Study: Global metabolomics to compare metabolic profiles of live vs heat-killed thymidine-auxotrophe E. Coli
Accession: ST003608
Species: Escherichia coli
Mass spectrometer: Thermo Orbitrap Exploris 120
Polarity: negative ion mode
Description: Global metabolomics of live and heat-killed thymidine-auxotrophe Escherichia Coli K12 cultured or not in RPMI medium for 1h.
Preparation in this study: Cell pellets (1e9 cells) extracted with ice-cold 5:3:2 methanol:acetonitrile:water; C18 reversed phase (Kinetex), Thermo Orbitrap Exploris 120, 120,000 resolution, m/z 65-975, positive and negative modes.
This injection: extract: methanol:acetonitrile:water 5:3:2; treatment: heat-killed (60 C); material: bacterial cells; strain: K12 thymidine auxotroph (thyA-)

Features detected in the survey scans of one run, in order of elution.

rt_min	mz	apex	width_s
3.77	596.723	7.8e4	4
3.77	422.803	6.9e4	2
3.77	250.833	6.2e4	2
3.77	158.925	6.2e4	4
3.77	598.719	5.5e4	3
3.78	157.123	4.7e5	2
3.78	300.874	4.1e5	5
3.78	454.787	3.7e5	2
3.78	88.988	3.3e5	4
3.78	442.810	2.8e5	3
3.78	440.814	2.6e5	3
3.78	460.820	2.4e5	3
3.78	418.810	2.3e5	4
3.78	500.779	2.0e5	2
3.78	279.870	2.0e5	5
3.78	182.937	1.5e5	4
3.78	176.859	1.3e5	1
3.78	584.745	1.3e5	2
3.78	556.763	9.9e4	4
3.78	284.914	9.8e4	4
3.78	458.779	9.8e4	3
3.78	574.105	9.0e4	4
3.78	279.786	7.6e4	4
3.78	636.736	5.9e4	2
3.78	498.783	4.8e4	4
3.78	354.771	4.5e4	2
3.78	129.019	4.2e4	3
3.78	96.976	4.6e5	6
3.78	315.254	3.6e5	1
3.78	354.861	3.2e5	3
3.78	158.993	2.7e5	5
3.78	573.103	1.1e5	4
3.78	256.836	1.0e5	4
3.78	396.818	1.0e5	4
3.78	144.977	9.0e4	7
3.78	580.753	8.3e4	3
3.78	179.857	7.7e4	5
3.78	199.897	7.5e4	4
3.78	257.176	7.0e4	2
3.78	130.931	6.7e4	5
